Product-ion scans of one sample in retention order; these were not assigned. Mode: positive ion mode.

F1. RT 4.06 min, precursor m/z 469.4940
• 129.0797 (100)
• 263.1264 (77)
• 70.0365 (73)
• 226.1399 (66)
• 136.0536 (59)
• 120.0573 (56)
• 84.0539 (46)
• 169.1145 (45)
• 110.0464 (44)
• 266.1471 (41)
• 231.1111 (39)
• 217.1178 (28)
• 102.0298 (27)
• 211.1285 (26)

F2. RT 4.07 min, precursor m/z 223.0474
• 208.9953 (100)
• 190.9836 (63)
• 207.0156 (57)
• 110.0474 (17)
• 210.9939 (14)
• 148.9915 (13)
• 130.9795 (11)
• 196.9581 (10)
• 151.0072 (9)
• 191.9844 (9)
• 208.0139 (8)
• 209.9954 (8)
• 168.0613 (7)
• 192.9803 (7)

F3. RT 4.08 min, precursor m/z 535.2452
• 535.2441 (100)
• 526.2388 (17)
• 513.2325 (12)
• 526.7373 (12)
• 263.1261 (11)
• 513.7314 (7)
• 521.2480 (7)
• 504.2265 (6)
• 129.0797 (5)
• 527.2412 (5)
• 169.1145 (5)
• 520.2391 (5)
• 504.7255 (4)
• 136.0529 (4)

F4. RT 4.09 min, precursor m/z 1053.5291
• 1053.5281 (100)
• 535.2451 (41)
• 535.7461 (21)
• 536.2482 (7)
• 1031.5442 (6)
• 1014.5217 (5)
• 360.1841 (4)
• 1025.4714 (4)
• 1032.5479 (4)
• 86.0691 (3)
• 526.2414 (3)
• 997.5016 (3)
• 1026.4680 (3)
• 189.0696 (3)

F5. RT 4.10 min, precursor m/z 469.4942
• 129.0800 (100)
• 263.1263 (83)
• 70.0363 (81)
• 226.1393 (64)
• 120.0576 (61)
• 136.0536 (54)
• 231.1087 (54)
• 84.0534 (50)
• 217.1196 (44)
• 110.0471 (42)
• 266.1474 (41)
• 169.1137 (33)
• 115.0627 (30)
• 84.0178 (23)

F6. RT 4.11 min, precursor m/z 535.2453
• 535.2452 (100)
• 263.1262 (37)
• 526.2385 (27)
• 70.0364 (19)
• 129.0790 (15)
• 169.1144 (15)
• 513.2313 (14)
• 226.1405 (12)
• 120.0572 (12)
• 136.0534 (12)
• 526.7403 (12)
• 513.7318 (9)
• 245.1144 (8)
• 116.0469 (8)

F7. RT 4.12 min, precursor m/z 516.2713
• 136.0546 (100)
• 129.0801 (67)
• 263.1258 (66)
• 120.0582 (65)
• 184.1877 (50)
• 70.0364 (49)
• 226.1419 (43)
• 84.0533 (41)
• 110.0463 (40)
• 425.1850 (24)
• 86.0690 (24)
• 169.1142 (24)
• 171.0571 (23)
• 143.0974 (22)

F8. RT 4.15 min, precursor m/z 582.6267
• 263.1269 (100)
• 169.1143 (29)
• 129.0797 (28)
• 110.0459 (20)
• 70.0362 (18)
• 226.1399 (17)
• 120.0564 (15)
• 264.1286 (14)
• 217.1162 (14)
• 197.1107 (14)
• 86.0698 (12)
• 326.1588 (12)
• 558.0137 (12)
• 115.0625 (12)

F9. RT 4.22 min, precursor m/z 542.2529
• 542.2528 (100)
• 533.2474 (19)
• 533.7485 (12)
• 520.2399 (12)
• 511.2360 (7)
• 528.2543 (7)
• 520.7456 (6)
• 534.2490 (6)
• 528.7563 (5)
• 527.2488 (5)
• 527.7487 (4)
• 263.1271 (4)
• 129.0790 (4)
• 519.2528 (3)

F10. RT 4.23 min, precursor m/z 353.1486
• 353.1500 (100)
• 145.0798 (72)
• 119.0626 (55)
• 110.0457 (28)
• 130.9787 (27)
• 351.2063 (22)
• 143.0636 (20)
• 295.2167 (19)
• 157.0793 (16)
• 124.0521 (15)
• 183.0607 (14)
• 129.0788 (14)
• 221.1034 (14)
• 117.0467 (14)

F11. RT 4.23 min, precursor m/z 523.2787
• 136.0541 (100)
• 198.2040 (97)
• 70.0359 (41)
• 129.0803 (40)
• 199.0910 (35)
• 110.0465 (32)
• 227.0883 (28)
• 263.1291 (21)
• 233.0776 (18)
• 278.1004 (18)
• 137.0576 (17)
• 199.2084 (16)
• 155.0619 (15)
• 521.3352 (15)

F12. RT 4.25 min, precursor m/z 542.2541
• 542.2515 (100)
• 533.2458 (16)
• 520.2390 (15)
• 533.7454 (15)
• 520.7401 (11)
• 263.1254 (11)
• 129.0798 (11)
• 534.2441 (10)
• 528.2589 (9)
• 70.0369 (9)
• 511.2363 (8)
• 136.0537 (8)
• 169.1149 (8)
• 127.0642 (6)

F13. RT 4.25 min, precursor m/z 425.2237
• 130.9791 (100)
• 148.9915 (92)
• 425.2238 (68)
• 351.1431 (36)
• 167.0034 (33)
• 333.1325 (30)
• 129.0794 (23)
• 110.0473 (20)
• 98.9495 (15)
• 369.1544 (15)
• 112.9654 (14)
• 315.1178 (13)
• 331.9416 (13)
• 259.0794 (11)

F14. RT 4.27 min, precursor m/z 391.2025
• 391.2019 (100)
• 389.2120 (11)
• 120.0577 (4)
• 129.0795 (4)
• 197.1094 (2)
• 110.0470 (2)
• 70.0379 (2)
• 84.0524 (2)
• 130.9787 (1)
• 136.0543 (1)
• 216.1060 (1)
• 86.0685 (1)
• 84.0194 (1)
• 113.0349 (1)

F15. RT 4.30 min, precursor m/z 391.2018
• 391.2014 (100)
• 389.2136 (57)
• 110.0455 (17)
• 130.9797 (12)
• 120.0575 (10)
• 129.0821 (10)
• 373.1753 (9)
• 70.0366 (8)
• 86.0715 (8)
• 148.9916 (6)
• 209.0491 (6)
• 84.0527 (6)
• 156.0591 (5)
• 197.1189 (5)

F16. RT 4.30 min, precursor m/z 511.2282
• 407.2125 (100)
• 408.2148 (29)
• 129.0800 (12)
• 70.0364 (9)
• 136.0549 (8)
• 263.1264 (7)
• 155.0625 (6)
• 84.0544 (6)
• 120.0563 (5)
• 110.0472 (5)
• 226.1389 (5)
• 363.1859 (5)
• 169.1136 (5)
• 197.1126 (4)

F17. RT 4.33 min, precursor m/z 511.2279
• 407.2112 (100)
• 136.0542 (62)
• 129.0799 (58)
• 70.0364 (55)
• 226.1409 (39)
• 120.0578 (39)
• 263.1261 (37)
• 408.2134 (36)
• 217.1186 (33)
• 266.1473 (25)
• 110.0473 (24)
• 155.0645 (23)
• 169.1156 (23)
• 337.2132 (21)

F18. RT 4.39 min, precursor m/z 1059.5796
• 1059.5770 (100)
• 1042.5576 (65)
• 1025.5276 (43)
• 1043.5593 (37)
• 1041.5641 (28)
• 1026.5331 (26)
• 1024.5503 (24)
• 227.0887 (17)
• 1023.5641 (15)
• 1044.5586 (13)
• 1007.5173 (11)
• 782.4676 (8)
• 212.2259 (8)
• 1027.5299 (8)

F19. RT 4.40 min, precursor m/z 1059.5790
• 1059.5793 (100)
• 1042.5536 (68)
• 1025.5288 (48)
• 1043.5620 (30)
• 1041.5703 (26)
• 1024.5487 (20)
• 1026.5322 (19)
• 1023.5595 (14)
• 1044.5559 (14)
• 227.0886 (12)
• 199.0926 (10)
• 782.4656 (10)
• 1007.5124 (9)
• 212.2205 (9)

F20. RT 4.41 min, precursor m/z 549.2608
• 549.2607 (100)
• 540.2560 (21)
• 229.1393 (16)
• 70.0359 (10)
• 547.3569 (10)
• 540.7540 (10)
• 527.2485 (9)
• 535.2592 (8)
• 129.0801 (8)
• 527.7497 (7)
• 183.1322 (6)
• 518.7425 (6)
• 136.0541 (6)
• 155.0609 (6)

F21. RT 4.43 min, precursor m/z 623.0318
• 540.0041 (100)
• 623.0312 (89)
• 477.9854 (41)
• 558.0148 (35)
• 393.9640 (28)
• 475.9897 (26)
• 455.9831 (22)
• 413.9708 (18)
• 415.9658 (14)
• 331.9446 (14)
• 541.0051 (11)
• 351.9517 (10)
• 289.9323 (8)
• 457.9783 (7)

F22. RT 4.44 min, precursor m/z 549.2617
• 549.2593 (100)
• 229.1401 (31)
• 547.3593 (30)
• 540.2557 (25)
• 129.0805 (22)
• 540.7537 (22)
• 263.1255 (20)
• 70.0358 (17)
• 211.1275 (13)
• 226.1404 (12)
• 86.0696 (12)
• 183.1318 (11)
• 527.2498 (10)
• 120.0567 (9)

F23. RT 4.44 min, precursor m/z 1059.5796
• 1059.5802 (100)
• 1042.5574 (80)
• 1025.5302 (54)
• 1043.5542 (45)
• 1041.5618 (32)
• 1024.5500 (25)
• 1026.5267 (23)
• 1044.5486 (20)
• 1027.5233 (18)
• 263.1273 (15)
• 278.1058 (14)
• 314.1257 (14)
• 227.0870 (13)
• 1007.5234 (13)

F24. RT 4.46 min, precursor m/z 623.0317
• 540.0037 (100)
• 623.0311 (91)
• 477.9855 (38)
• 558.0148 (33)
• 393.9638 (26)
• 475.9907 (24)
• 455.9823 (22)
• 413.9711 (17)
• 415.9665 (15)
• 331.9452 (14)
• 541.0073 (11)
• 351.9524 (9)
• 289.9319 (8)
• 457.9792 (7)

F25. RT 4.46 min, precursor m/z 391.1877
• 391.1873 (100)
• 374.1839 (85)
• 359.1599 (48)
• 211.0627 (29)
• 375.1874 (26)
• 335.1226 (21)
• 360.1613 (14)
• 318.1191 (12)
• 227.0576 (9)
• 154.9966 (9)
• 376.1840 (7)
• 389.2137 (6)
• 110.0466 (5)
• 195.0667 (4)

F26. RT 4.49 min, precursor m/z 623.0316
• 540.0039 (100)
• 623.0317 (91)
• 477.9857 (41)
• 558.0154 (34)
• 393.9647 (26)
• 475.9899 (24)
• 455.9835 (21)
• 413.9715 (17)
• 415.9670 (15)
• 331.9448 (14)
• 351.9513 (10)
• 541.0059 (10)
• 289.9312 (8)
• 457.9782 (7)

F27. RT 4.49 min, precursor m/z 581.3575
• 182.0993 (100)
• 251.1297 (38)
• 223.1328 (34)
• 209.1160 (28)
• 183.1009 (21)
• 432.2480 (20)
• 263.1264 (19)
• 181.0819 (18)
• 145.0795 (16)
• 136.0906 (15)
• 252.1320 (14)
• 195.0983 (13)
• 143.0641 (13)
• 129.0798 (12)

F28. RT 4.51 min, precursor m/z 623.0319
• 540.0037 (100)
• 623.0312 (91)
• 477.9854 (40)
• 558.0149 (35)
• 393.9637 (26)
• 475.9898 (23)
• 455.9826 (22)
• 413.9708 (17)
• 415.9667 (15)
• 331.9441 (13)
• 541.0063 (10)
• 351.9517 (9)
• 289.9319 (8)
• 457.9791 (7)

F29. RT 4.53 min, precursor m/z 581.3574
• 437.1879 (100)
• 182.0995 (52)
• 253.1454 (20)
• 119.0615 (14)
• 438.1906 (12)
• 263.1262 (10)
• 251.1288 (10)
• 225.1489 (9)
• 183.1014 (8)
• 157.0820 (8)
• 70.0363 (7)
• 169.0831 (7)
• 209.1169 (7)
• 136.0901 (6)

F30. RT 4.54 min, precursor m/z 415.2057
• 119.0621 (100)
• 135.0582 (12)
• 120.0654 (11)
• 107.0610 (11)
• 91.0280 (6)
• 133.0428 (3)
• 136.0612 (2)
• 117.0461 (2)
• 108.0638 (1)
• 105.0452 (1)
• 104.0369 (1)
• 103.0287 (1)

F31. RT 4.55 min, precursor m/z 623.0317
• 540.0038 (100)
• 623.0314 (94)
• 477.9853 (39)
• 558.0148 (32)
• 393.9641 (26)
• 475.9900 (24)
• 455.9826 (22)
• 413.9712 (14)
• 331.9443 (13)
• 415.9672 (13)
• 541.0065 (10)
• 351.9522 (8)
• 289.9313 (7)
• 457.9806 (6)

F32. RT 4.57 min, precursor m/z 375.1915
• 375.1912 (100)
• 358.1882 (99)
• 343.1640 (65)
• 359.1914 (28)
• 211.0627 (19)
• 344.1671 (17)
• 319.1263 (11)
• 179.0341 (9)
• 302.1228 (7)
• 360.1879 (7)
• 154.9961 (5)
• 195.0666 (5)
• 345.1648 (4)
• 287.0991 (4)

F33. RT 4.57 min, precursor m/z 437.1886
• 437.1880 (100)
• 397.1738 (33)
• 398.1769 (8)
• 415.1854 (7)
• 303.1101 (3)
• 375.1906 (2)
• 70.0366 (1)
• 129.0807 (1)
• 416.1895 (1)
• 421.1818 (1)
• 110.0472 (1)
• 399.1733 (1)
• 183.1318 (1)
• 358.1851 (1)

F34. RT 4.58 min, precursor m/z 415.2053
• 119.0620 (100)
• 120.0646 (12)
• 135.0584 (12)
• 107.0609 (9)
• 91.0279 (4)
• 117.0456 (2)
• 136.0615 (2)
• 133.0429 (2)
• 110.0476 (1)
• 86.0694 (1)
• 103.0285 (1)
• 129.0328 (1)
• 375.1877 (1)
• 145.0805 (1)

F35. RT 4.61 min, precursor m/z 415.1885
• 119.0618 (100)
• 107.0597 (16)
• 135.0576 (15)
• 120.0620 (14)
• 91.0269 (8)
• 129.0797 (8)
• 84.0534 (8)
• 130.9806 (7)
• 86.0698 (7)
• 133.0430 (6)
• 110.0466 (6)
• 155.0631 (5)
• 375.1892 (5)
• 353.1977 (4)

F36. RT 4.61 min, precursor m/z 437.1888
• 397.1739 (100)
• 437.1870 (25)
• 415.1852 (22)
• 398.1769 (22)
• 375.1906 (7)
• 416.1863 (5)
• 129.0807 (4)
• 299.2468 (3)
• 70.0361 (3)
• 399.1779 (3)
• 110.0462 (3)
• 358.1838 (3)
• 421.1865 (2)
• 376.1922 (2)

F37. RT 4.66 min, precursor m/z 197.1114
• 154.0538 (100)
• 98.0338 (57)
• 70.0360 (40)
• 124.0897 (38)
• 98.9502 (31)
• 197.1118 (27)
• 169.1135 (20)
• 153.0465 (16)
• 72.0513 (15)
• 141.1184 (13)
• 100.0503 (13)
• 155.0623 (9)
• 116.9609 (7)
• 71.0386 (7)

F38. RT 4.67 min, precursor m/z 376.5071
• 358.1873 (100)
• 343.1643 (38)
• 211.0622 (23)
• 148.9928 (20)
• 130.9788 (16)
• 120.0573 (13)
• 359.1918 (13)
• 223.0321 (11)
• 319.1283 (11)
• 129.0804 (11)
• 110.0472 (8)
• 318.2301 (7)
• 344.1689 (7)
• 70.0362 (6)

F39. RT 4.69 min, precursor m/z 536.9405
• 255.2184 (100)
• 263.1263 (62)
• 70.0353 (22)
• 129.0797 (22)
• 256.2236 (22)
• 169.1144 (21)
• 264.1300 (18)
• 197.1101 (16)
• 136.0555 (16)
• 84.0536 (15)
• 389.1779 (14)
• 226.1404 (13)
• 461.1834 (13)
• 326.1620 (13)

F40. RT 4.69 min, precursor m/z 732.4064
• 136.0536 (100)
• 226.1032 (93)
• 115.0630 (87)
• 384.2657 (70)
• 356.2711 (46)
• 644.0110 (42)
• 102.0297 (42)
• 254.2341 (42)
• 540.7679 (39)
• 732.4050 (35)
• 86.0700 (30)
• 622.0317 (24)
• 70.0354 (23)
• 389.1757 (22)

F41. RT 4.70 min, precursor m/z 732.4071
• 226.1041 (100)
• 136.0544 (85)
• 115.0627 (76)
• 384.2678 (54)
• 644.0087 (42)
• 102.0293 (39)
• 254.2344 (33)
• 356.2708 (32)
• 70.0364 (27)
• 86.0692 (27)
• 622.0270 (26)
• 540.7684 (24)
• 231.0819 (20)
• 732.4069 (20)

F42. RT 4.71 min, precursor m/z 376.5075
• 358.1883 (100)
• 148.9906 (41)
• 130.9799 (37)
• 223.0336 (26)
• 343.1631 (24)
• 359.1882 (22)
• 167.0036 (22)
• 129.0789 (20)
• 84.0518 (18)
• 211.0642 (18)
• 120.0585 (17)
• 319.1247 (16)
• 70.0380 (14)
• 110.0477 (11)

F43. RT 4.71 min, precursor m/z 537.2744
• 263.1257 (100)
• 255.2194 (72)
• 70.0362 (57)
• 169.1166 (38)
• 129.0802 (38)
• 461.1870 (36)
• 136.0531 (35)
• 217.1187 (30)
• 226.1393 (28)
• 84.0528 (26)
• 240.1230 (26)
• 389.1795 (24)
• 535.2519 (24)
• 326.1623 (23)

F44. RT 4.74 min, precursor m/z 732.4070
• 644.0089 (100)
• 622.0275 (68)
• 226.1041 (54)
• 115.0621 (52)
• 136.0540 (37)
• 377.0086 (26)
• 70.0367 (24)
• 155.0632 (24)
• 86.0701 (23)
• 263.1250 (23)
• 129.0796 (22)
• 384.2698 (21)
• 102.0295 (20)
• 130.9797 (20)

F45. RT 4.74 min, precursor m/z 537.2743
• 263.1248 (100)
• 461.1835 (56)
• 129.0800 (52)
• 169.1163 (42)
• 226.1387 (41)
• 70.0366 (34)
• 217.1190 (29)
• 136.0543 (26)
• 240.1189 (23)
• 120.0580 (19)
• 389.1794 (18)
• 462.1848 (18)
• 171.0568 (17)
• 245.1157 (16)

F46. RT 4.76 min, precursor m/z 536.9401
• 263.1270 (100)
• 461.1835 (68)
• 129.0806 (33)
• 84.0539 (27)
• 264.1274 (27)
• 226.1420 (26)
• 169.1144 (22)
• 197.1126 (20)
• 70.0366 (20)
• 462.1869 (19)
• 389.2111 (18)
• 120.0567 (18)
• 479.1943 (17)
• 389.1837 (17)

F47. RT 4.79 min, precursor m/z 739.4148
• 226.1027 (100)
• 644.0136 (73)
• 115.0631 (68)
• 136.0535 (61)
• 398.2808 (52)
• 102.0297 (36)
• 739.4153 (28)
• 268.2494 (25)
• 370.2887 (25)
• 70.0355 (21)
• 198.1062 (18)
• 389.1719 (16)
• 541.2748 (15)
• 399.2877 (13)

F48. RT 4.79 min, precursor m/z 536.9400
• 461.1834 (100)
• 263.1270 (48)
• 479.1939 (35)
• 462.1873 (19)
• 129.0804 (19)
• 84.0548 (18)
• 389.1795 (15)
• 70.0367 (15)
• 169.1152 (14)
• 120.0573 (14)
• 443.1722 (13)
• 264.1304 (13)
• 480.1964 (12)
• 226.1407 (12)

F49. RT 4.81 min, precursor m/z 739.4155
• 226.1041 (100)
• 136.0541 (71)
• 644.0103 (70)
• 115.0623 (65)
• 398.2842 (52)
• 70.0364 (40)
• 370.2849 (30)
• 102.0306 (28)
• 737.5067 (27)
• 268.2520 (26)
• 380.2697 (24)
• 739.4129 (21)
• 263.1243 (18)
• 249.1499 (17)

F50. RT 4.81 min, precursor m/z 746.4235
• 226.1040 (100)
• 115.0626 (62)
• 102.0300 (46)
• 384.2664 (44)
• 254.2362 (33)
• 389.1771 (32)
• 136.0532 (24)
• 231.0820 (23)
• 198.1074 (21)
• 356.2707 (20)
• 746.4211 (19)
• 554.7834 (17)
• 155.0612 (16)
• 385.2704 (15)

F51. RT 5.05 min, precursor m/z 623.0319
• 540.0039 (100)
• 623.0316 (89)
• 477.9857 (39)
• 558.0143 (36)
• 393.9640 (25)
• 475.9898 (24)
• 455.9835 (21)
• 413.9709 (16)
• 415.9663 (13)
• 331.9448 (13)
• 541.0064 (10)
• 351.9515 (10)
• 289.9320 (8)
• 457.9790 (6)

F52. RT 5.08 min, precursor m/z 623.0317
• 540.0040 (100)
• 623.0304 (88)
• 477.9851 (42)
• 558.0146 (34)
• 393.9641 (26)
• 475.9899 (25)
• 455.9825 (19)
• 413.9702 (16)
• 415.9658 (14)
• 331.9444 (14)
• 541.0059 (11)
• 351.9517 (10)
• 289.9320 (8)
• 457.9802 (7)

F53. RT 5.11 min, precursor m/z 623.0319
• 540.0038 (100)
• 623.0312 (82)
• 477.9859 (40)
• 558.0148 (33)
• 393.9638 (23)
• 475.9897 (22)
• 455.9830 (20)
• 413.9711 (16)
• 415.9667 (14)
• 331.9448 (12)
• 541.0063 (10)
• 351.9516 (9)
• 289.9318 (8)
• 457.9787 (7)

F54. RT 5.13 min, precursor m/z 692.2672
• 283.2507 (100)
• 476.2319 (31)
• 494.2435 (24)
• 284.2580 (23)
• 600.2173 (21)
• 618.2272 (13)
• 477.2368 (10)
• 263.1221 (8)
• 189.0679 (8)
• 692.2672 (7)
• 171.0568 (7)
• 495.2396 (7)
• 601.2229 (6)
• 129.0781 (6)

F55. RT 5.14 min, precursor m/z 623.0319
• 540.0041 (100)
• 623.0312 (80)
• 477.9853 (41)
• 558.0150 (33)
• 475.9898 (24)
• 393.9639 (23)
• 455.9831 (20)
• 413.9708 (15)
• 415.9677 (14)
• 331.9439 (12)
• 541.0070 (10)
• 351.9520 (10)
• 289.9323 (8)
• 457.9802 (6)

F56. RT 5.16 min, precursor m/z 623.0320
• 540.0041 (100)
• 623.0317 (82)
• 477.9855 (40)
• 558.0154 (33)
• 475.9902 (25)
• 393.9644 (23)
• 455.9835 (21)
• 413.9709 (17)
• 415.9665 (15)
• 331.9442 (14)
• 351.9525 (10)
• 541.0063 (9)
• 289.9323 (9)
• 457.9798 (7)

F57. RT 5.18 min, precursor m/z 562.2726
• 283.2529 (100)
• 284.2553 (28)
• 120.0583 (18)
• 489.2160 (11)
• 130.9813 (10)
• 129.0803 (9)
• 155.0641 (8)
• 243.1310 (8)
• 209.1122 (7)
• 244.0683 (7)
• 419.1821 (6)
• 86.0705 (6)
• 110.0452 (6)
• 471.2011 (6)

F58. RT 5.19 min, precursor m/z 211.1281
• 98.0339 (100)
• 138.1071 (82)
• 154.0527 (82)
• 211.1287 (59)
• 70.0353 (51)
• 86.0696 (30)
• 114.0671 (27)
• 183.1307 (25)
• 153.0429 (13)
• 72.0148 (10)
• 110.0370 (10)
• 127.0642 (9)
• 97.0152 (7)
• 166.1031 (6)

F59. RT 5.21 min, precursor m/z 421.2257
• 148.9920 (100)
• 130.9788 (91)
• 419.1819 (64)
• 167.0028 (40)
• 321.1317 (30)
• 421.2315 (22)
• 146.9622 (20)
• 393.9637 (19)
• 331.9506 (16)
• 98.9487 (14)
• 116.9616 (14)
• 112.9668 (12)
• 221.0400 (12)
• 351.9520 (12)

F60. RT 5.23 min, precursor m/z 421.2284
• 130.9789 (100)
• 148.9920 (94)
• 167.0035 (33)
• 112.9672 (21)
• 421.2251 (20)
• 321.1358 (19)
• 419.1740 (16)
• 413.9709 (15)
• 395.9569 (14)
• 146.9597 (14)
• 211.1275 (13)
• 311.9320 (13)
• 415.9686 (12)
• 391.9663 (11)

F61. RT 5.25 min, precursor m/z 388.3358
• 283.2513 (100)
• 132.0800 (73)
• 284.2551 (29)
• 388.3361 (16)
• 150.0924 (11)
• 88.0487 (11)
• 133.0835 (9)
• 114.0691 (8)
• 130.9787 (5)
• 285.2572 (4)
• 130.0268 (2)

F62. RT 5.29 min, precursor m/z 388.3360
• 283.2526 (100)
• 132.0800 (67)
• 225.0280 (38)
• 223.0482 (26)
• 388.3329 (15)
• 284.2564 (13)
• 299.0507 (12)
• 207.0190 (12)
• 114.0677 (11)
• 133.0823 (11)
• 281.0384 (10)
• 167.0365 (10)
• 226.0279 (7)
• 70.0363 (6)

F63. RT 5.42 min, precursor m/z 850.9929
• 299.2491 (100)
• 437.1938 (32)
• 231.1537 (19)
• 300.2503 (17)
• 169.1153 (16)
• 644.0106 (16)
• 341.1746 (13)
• 441.2984 (12)
• 550.2811 (11)
• 551.5018 (9)
• 86.0685 (9)
• 679.3665 (9)
• 183.1285 (9)
• 338.1276 (9)

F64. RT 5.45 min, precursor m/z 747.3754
• 747.3757 (100)
• 194.9854 (11)
• 263.1237 (10)
• 360.1817 (8)
• 568.2906 (7)
• 353.1511 (7)
• 518.2774 (6)
• 115.0611 (6)
• 173.0748 (6)
• 583.2515 (6)
• 129.0794 (5)
• 229.1380 (5)
• 226.1056 (5)

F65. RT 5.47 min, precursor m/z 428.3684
• 309.2680 (100)
• 310.2718 (21)
• 311.2788 (5)
• 428.3724 (5)
• 324.3225 (5)
• 107.0609 (3)
• 121.0769 (3)

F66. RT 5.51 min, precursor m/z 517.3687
• 517.3690 (100)
• 297.2667 (5)
• 136.0532 (3)
• 86.0693 (2)
• 515.3602 (2)

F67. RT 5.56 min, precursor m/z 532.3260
• 311.2849 (100)
• 312.2888 (35)
• 532.3251 (12)
• 102.0662 (11)
• 408.3387 (8)
• 263.1260 (7)
• 129.0808 (6)
• 120.0619 (5)
• 169.1181 (5)
• 217.1210 (4)
• 313.2870 (4)
• 102.0298 (4)
• 171.0575 (4)
• 241.1185 (4)

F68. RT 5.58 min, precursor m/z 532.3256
• 311.2842 (100)
• 312.2880 (29)
• 532.3246 (13)
• 263.1266 (10)
• 84.0554 (7)
• 102.0690 (6)
• 129.0802 (6)
• 70.0362 (5)
• 169.1176 (5)
• 264.1264 (5)

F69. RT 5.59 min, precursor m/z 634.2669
• 311.2849 (100)
• 634.2681 (25)
• 510.2823 (23)
• 312.2890 (22)
• 368.3474 (18)
• 204.0139 (15)
• 511.2810 (6)
• 142.9202 (5)
• 155.0614 (3)
• 313.2909 (3)
• 136.0533 (2)
• 369.3518 (2)
• 370.3518 (2)
• 251.1091 (2)

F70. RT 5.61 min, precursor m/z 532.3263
• 311.2860 (100)
• 312.2885 (25)
• 532.3251 (17)
• 102.0654 (12)
• 129.0797 (9)
• 263.1281 (7)
• 84.0535 (6)
• 169.1121 (6)
• 171.0566 (5)
• 120.0577 (5)
• 383.1689 (5)
• 313.1374 (5)
• 381.1748 (4)
• 529.3544 (4)

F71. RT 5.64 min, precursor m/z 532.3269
• 311.2838 (100)
• 263.1304 (40)
• 251.0329 (38)
• 312.2935 (29)
• 307.1006 (20)
• 532.3276 (18)
• 277.1257 (14)

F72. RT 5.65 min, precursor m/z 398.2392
• 398.2385 (100)
• 396.1660 (8)
• 86.0711 (6)
• 110.0454 (5)
• 283.2487 (5)

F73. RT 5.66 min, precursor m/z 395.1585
• 395.1542 (100)
• 145.0807 (25)
• 333.1576 (19)
• 84.0531 (17)

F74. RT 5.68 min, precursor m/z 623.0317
• 540.0039 (100)
• 623.0312 (84)
• 477.9858 (41)
• 558.0151 (31)
• 393.9645 (25)
• 475.9898 (23)
• 455.9831 (23)
• 413.9716 (16)
• 331.9449 (14)
• 415.9668 (13)
• 351.9523 (11)
• 541.0067 (9)
• 289.9320 (8)
• 457.9786 (7)

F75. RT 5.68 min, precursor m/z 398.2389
• 398.2383 (100)
• 283.2490 (2)
• 91.0282 (2)

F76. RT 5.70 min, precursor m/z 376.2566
• 145.0804 (100)
• 119.0622 (91)
• 159.0968 (75)
• 117.0451 (29)
• 131.0624 (27)
• 86.0333 (24)
• 146.0836 (14)
• 120.0648 (11)
• 160.1017 (10)
• 185.1149 (9)
• 376.2583 (8)
• 143.0646 (7)
• 91.0272 (7)
• 157.0810 (7)

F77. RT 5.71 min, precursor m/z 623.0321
• 540.0040 (100)
• 623.0317 (84)
• 477.9854 (40)
• 558.0146 (35)
• 393.9640 (27)
• 475.9891 (23)
• 455.9826 (22)
• 413.9711 (18)
• 415.9669 (17)
• 331.9449 (14)
• 541.0054 (10)
• 351.9514 (10)
• 289.9322 (8)
• 457.9779 (7)

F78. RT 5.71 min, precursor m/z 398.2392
• 398.2385 (100)
• 396.2265 (3)
• 81.0399 (2)

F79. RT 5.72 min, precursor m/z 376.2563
• 145.0799 (100)
• 119.0616 (67)
• 159.0972 (59)
• 117.0465 (26)
• 146.0840 (22)
• 131.0632 (18)
• 86.0332 (11)
• 120.0648 (10)
• 376.2603 (9)
• 185.1155 (5)
• 118.0509 (5)
• 160.0991 (4)
• 157.0805 (4)
• 133.0774 (4)

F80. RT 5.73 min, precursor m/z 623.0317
• 540.0040 (100)
• 623.0318 (76)
• 477.9853 (40)
• 558.0140 (32)
• 393.9645 (27)
• 475.9902 (24)
• 455.9822 (21)
• 413.9703 (16)
• 415.9660 (14)
• 331.9445 (13)
• 351.9518 (10)
• 541.0057 (9)
• 289.9320 (9)
• 457.9806 (7)

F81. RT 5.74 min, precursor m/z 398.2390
• 398.2382 (100)
• 396.2218 (5)
• 131.0633 (4)

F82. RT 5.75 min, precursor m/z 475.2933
• 251.0339 (100)
• 307.0992 (96)
• 363.1638 (62)
• 308.1009 (19)
• 252.0362 (14)
• 364.1686 (12)
• 269.0440 (4)
• 419.2317 (3)
• 147.0946 (3)
• 309.1065 (3)
• 365.1687 (2)
• 325.1143 (2)
• 253.0406 (2)
• 381.1699 (2)

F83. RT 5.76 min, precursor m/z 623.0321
• 540.0045 (100)
• 623.0318 (86)
• 477.9857 (40)
• 558.0153 (33)
• 393.9642 (25)
• 475.9899 (24)
• 455.9838 (21)
• 413.9718 (16)
• 415.9670 (15)
• 331.9445 (14)
• 351.9516 (10)
• 541.0070 (10)
• 289.9331 (8)
• 457.9783 (7)

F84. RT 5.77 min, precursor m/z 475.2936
• 251.0335 (100)
• 307.0986 (85)
• 363.1642 (60)
• 364.1673 (20)
• 308.1039 (18)
• 252.0362 (15)
• 419.2264 (4)
• 269.0431 (4)
• 174.9947 (3)
• 420.2310 (3)
• 365.1721 (2)
• 253.0387 (2)
• 147.0954 (2)
• 325.1024 (2)

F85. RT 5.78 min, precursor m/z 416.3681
• 311.2844 (100)
• 132.0798 (67)
• 312.2878 (29)
• 416.3665 (15)
• 150.0934 (8)
• 88.0489 (6)
• 95.0602 (5)
• 114.0689 (5)
• 313.2925 (4)
• 119.0627 (4)
• 309.1116 (3)
• 251.0325 (3)
• 70.0358 (3)
• 297.2638 (3)

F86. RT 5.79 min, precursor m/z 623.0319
• 540.0038 (100)
• 623.0317 (84)
• 477.9852 (41)
• 558.0150 (33)
• 393.9640 (26)
• 475.9893 (25)
• 455.9832 (21)
• 413.9717 (16)
• 331.9441 (15)
• 415.9669 (14)
• 541.0073 (11)
• 351.9525 (10)
• 289.9321 (9)
• 457.9793 (7)

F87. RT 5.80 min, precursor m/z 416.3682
• 132.0800 (100)
• 311.2844 (95)
• 312.2884 (33)
• 416.3695 (20)
• 114.0675 (20)
• 251.0312 (11)
• 84.0549 (9)
• 150.0929 (8)
• 70.0366 (7)
• 119.0603 (7)
• 313.2899 (5)

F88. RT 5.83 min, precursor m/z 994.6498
• 685.4510 (100)
• 994.6495 (81)
• 441.2802 (48)
• 554.3749 (35)
• 686.4552 (35)
• 227.1631 (30)
• 310.1909 (26)
• 423.2776 (26)
• 328.1770 (23)
• 536.3628 (20)
• 555.3751 (18)
• 229.1028 (16)
• 669.4086 (16)
• 572.3618 (16)

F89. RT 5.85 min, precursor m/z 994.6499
• 685.4512 (100)
• 994.6486 (79)
• 441.2780 (51)
• 423.2807 (38)
• 554.3765 (37)
• 227.1610 (34)
• 686.4529 (30)
• 328.1812 (26)
• 310.1939 (25)
• 199.1640 (22)
• 881.5680 (20)
• 976.6432 (17)
• 455.2822 (16)
• 229.1045 (16)

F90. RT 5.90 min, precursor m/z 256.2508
• 256.2500 (100)
• 102.0659 (15)
• 88.0485 (11)
• 100.0498 (8)
• 130.0989 (5)

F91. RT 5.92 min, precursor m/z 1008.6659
• 685.4495 (100)
• 1008.6652 (83)
• 441.2664 (48)
• 568.3938 (37)
• 686.4515 (35)
• 227.1606 (30)
• 324.2072 (29)
• 455.3046 (26)
• 437.2954 (24)
• 667.4579 (23)
• 342.2184 (22)
• 328.1770 (20)
• 554.3536 (17)
• 86.0692 (17)

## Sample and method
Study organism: Skin microbe isolates
Instrument: impact HD
Study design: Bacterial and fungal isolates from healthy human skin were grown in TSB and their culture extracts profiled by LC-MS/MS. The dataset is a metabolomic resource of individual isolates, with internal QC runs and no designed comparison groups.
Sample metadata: extract: SPE HLB, 100% MeOH elution; medium: TSB; setting: human skin isolate; material: culture extract of skin isolate
Title: Human Skin Microbiome Isolates
Accession: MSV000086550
